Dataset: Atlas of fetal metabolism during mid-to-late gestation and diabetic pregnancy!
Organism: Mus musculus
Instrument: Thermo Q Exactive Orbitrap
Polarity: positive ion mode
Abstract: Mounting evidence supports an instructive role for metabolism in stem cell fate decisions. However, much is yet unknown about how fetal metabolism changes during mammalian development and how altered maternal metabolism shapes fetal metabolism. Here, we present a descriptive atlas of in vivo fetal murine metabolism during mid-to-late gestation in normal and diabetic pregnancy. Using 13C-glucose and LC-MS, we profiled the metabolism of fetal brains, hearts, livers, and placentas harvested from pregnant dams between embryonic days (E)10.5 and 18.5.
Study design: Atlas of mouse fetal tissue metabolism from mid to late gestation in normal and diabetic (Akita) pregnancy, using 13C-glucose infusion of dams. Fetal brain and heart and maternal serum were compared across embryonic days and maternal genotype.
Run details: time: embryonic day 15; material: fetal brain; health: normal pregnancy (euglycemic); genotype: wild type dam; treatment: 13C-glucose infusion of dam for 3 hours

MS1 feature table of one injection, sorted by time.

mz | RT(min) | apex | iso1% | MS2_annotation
191.0660 | 9.18 | 4.0e5 | 11 |
243.0259 | 9.18 | 2.9e5 | 18 |
126.1026 | 9.18 | 2.7e5 | 7 |
291.1292 | 9.34 | 3.4e5 | 33 |
584.0876 | 9.44 | 5.4e5 | 43 |
427.0943 | 9.44 | 4.2e5 | 13 |
405.0084 | 9.44 | 3.2e5 | 13 |
205.1545 | 9.50 | 2.6e5 | 11 |
422.0350 | 9.55 | 8.0e5 | 12 |
364.0643 | 9.55 | 5.3e5 | 14 |
508.0022 | 9.60 | 4.9e6 | 13 |
570.9978 | 9.60 | 9.8e5 | 27 |
239.1384 | 9.60 | 4.2e5 | 14 | C12H19N2O3+
529.9684 | 9.60 | 4.2e5 | 26 |
525.0286 | 9.60 | 3.5e5 | 13 |
278.0630 | 9.65 | 9.9e5 | 17 |
243.0737 | 9.65 | 7.9e5 | - |
261.0365 | 9.65 | 5.6e5 | 17 |
709.9335 | 9.65 | 2.6e5 | 5 |
243.0260 | 9.65 | 2.5e5 | 16 |
242.6415 | 9.71 | 3.9e5 | 27 |
225.0155 | 9.71 | 2.7e5 | 17 |
375.1137 | 9.71 | 2.5e5 | 15 |
175.1439 | 9.81 | 2.4e6 | 9 | C8H19N2O2+
131.1178 | 9.86 | 3.3e5 | 14 |
305.0972 | 9.92 | 1.3e7 | 13 |
631.1692 | 9.92 | 2.4e6 | 26 | C22H32N4NaO16+
327.0791 | 9.92 | 1.9e6 | 12 | C11H16N2NaO8+
408.1603 | 9.92 | 1.3e6 | 17 |
148.0603 | 9.92 | 1.1e6 | - |
609.1873 | 9.92 | 3.6e5 | 27 |
475.2024 | 9.92 | 2.8e5 | 24 |
343.0530 | 9.97 | 4.3e5 | 14 |
404.0245 | 9.97 | 2.5e5 | 11 |
538.1667 | 10.02 | 3.3e5 | 21 |
613.1579 | 10.13 | 5.7e6 | 27 |
307.0826 | 10.13 | 1.7e6 | 25 |
635.1402 | 10.18 | 4.7e5 | 29 |
203.1500 | 10.29 | 2.6e6 | 9 | C8H19N4O2+
263.0867 | 10.35 | 2.4e5 | 12 |
104.1072 | 10.40 | 1.8e7 | 0 | C5H14NO [M]+
105.1105 | 10.40 | 1.0e6 | 2 |
502.0011 | 10.63 | 6.0e5 | 13 |
444.0304 | 10.63 | 4.0e5 | 13 |
210.0606 | 10.69 | 4.2e5 | - |
215.0157 | 10.74 | 7.9e5 | - |
217.0225 | 10.74 | 3.2e5 | - |
216.0191 | 10.74 | 2.8e5 | - |
189.1595 | 11.02 | 3.3e6 | 10 | C9H21N2O2+
191.1387 | 11.08 | 9.2e5 | 8 |
133.0970 | 11.25 | 4.2e6 | 0 |
116.0707 | 11.25 | 9.9e5 | 8 | C5H9NO2 [M+H]+
134.1004 | 11.25 | 4.0e5 | - |
115.0868 | 11.25 | 3.4e5 | 8 |
189.1343 | 11.60 | 5.4e5 | 7 | Targinine, C7H16N4O2 [M+H]+
161.1281 | 11.72 | 5.7e6 | 8 | N-Methyllysine, C7H16N2O2 [M+H]+
169.0944 | 12.30 | 7.5e5 | - |
358.1997 | 12.35 | 1.7e6 | 13 |
293.2175 | 12.35 | 4.2e5 | 13 |
147.1125 | 12.40 | 3.1e7 | 0 |
148.1158 | 12.40 | 2.1e6 | 2 |
184.0730 | 12.40 | 4.1e5 | - | C5H15NO4P [M]+
130.0862 | 12.46 | 1.9e6 | 8 | C6H12NO2+
322.0760 | 12.51 | 1.5e7 | 13 | C11H16NO10+
468.1813 | 12.51 | 4.8e6 | 20 |
665.1270 | 12.51 | 9.5e5 | 27 |
304.0655 | 12.51 | 5.1e5 | 13 | C11H14NO9+
660.1715 | 12.51 | 4.4e5 | 25 | C22H34N3O20+
360.0317 | 12.51 | 3.6e5 | 14 |
339.1025 | 12.51 | 2.9e5 | 17 |
789.2502 | 12.51 | 2.7e5 | 33 |
425.1391 | 12.51 | 2.7e5 | 20 |
344.0579 | 12.56 | 1.7e6 | 13 | C11H15NNaO10+
555.1455 | 12.56 | 3.3e5 | 21 |
147.0659 | 12.56 | 2.9e5 | 7 |
246.1807 | 12.63 | 2.7e6 | 12 | C11H24N3O3+
234.0765 | 12.74 | 4.4e5 | 7 |
175.0941 | 12.95 | 2.4e5 | 5 |
175.1186 | 13.01 | 2.9e7 | 8 | Arginine, C6H14N4O2 [M+H]+
197.1006 | 13.01 | 3.5e5 | 9 | C6H14N4NaO2+
176.1162 | 13.06 | 4.3e5 | 14 |
175.1808 | 13.06 | 2.5e5 | 8 |
137.0708 | 13.22 | 2.9e5 | 8 |
189.1342 | 13.55 | 5.9e6 | 8 | Homoarginine, C7H16N4O2 [M+H]+
168.9456 | 18.02 | 7.8e5 | - |
89.1077 | 18.13 | 2.4e5 | 6 |
318.8991 | 18.24 | 2.9e5 | 4 |
128.9534 | 18.30 | 3.8e6 | 1 |
168.9456 | 18.30 | 1.9e6 | 1 |
234.9172 | 18.30 | 6.6e5 | 2 |
296.9173 | 18.30 | 4.2e5 | 4 |
274.9094 | 18.30 | 3.3e5 | 2 |
106.9717 | 18.30 | 3.0e5 | - |
184.9196 | 18.53 | 4.8e5 | - |
144.9271 | 18.59 | 2.1e6 | 1 |
94.9299 | 18.65 | 1.1e6 | - |
200.8935 | 18.65 | 4.3e5 | - |
78.9561 | 18.70 | 5.9e5 | - |
160.9010 | 18.81 | 4.1e6 | 1 |
176.8749 | 18.87 | 7.9e6 | 1 |
94.9299 | 18.87 | 3.5e6 | - |
250.0503 | 18.87 | 1.7e6 | 7 | C7H17KNO4S+
138.9192 | 18.87 | 9.9e5 | 1 |
276.8308 | 18.87 | 7.0e5 | 2 |
216.8673 | 18.87 | 6.5e5 | - |
96.9280 | 18.87 | 5.5e5 | - |
338.8310 | 18.87 | 4.2e5 | 4 |
232.8412 | 18.87 | 3.6e5 | - |
260.8569 | 18.87 | 3.5e5 | 3 |
298.8126 | 18.87 | 3.5e5 | 3 |
376.7867 | 18.87 | 2.8e5 | 4 |
238.8750 | 18.87 | 2.5e5 | - |
314.7864 | 18.87 | 2.5e5 | - |
212.0945 | 22.80 | 9.6e6 | - | C7H18NO4S+
234.0765 | 22.80 | 5.4e5 | 7 | C7H17NNaO4S+
214.0902 | 22.80 | 4.8e5 | 8 |
228.1953 | 22.91 | 7.1e5 | 14 | C13H26NO2+
276.1951 | 22.91 | 4.6e5 | 17 | C17H26NO2+
279.1584 | 22.91 | 2.4e5 | 18 |
237.1956 | 23.02 | 2.4e5 | 14 |
202.1798 | 23.07 | 6.3e5 | 11 | 4-Hydroxy-1-(2-hydroxyethyl)-2,2,6,6-tetramethylpiperidine, C11H23NO2 [M+H]+
274.2732 | 23.18 | 3.2e5 | 17 |
171.1488 | 26.17 | 2.9e5 | - |
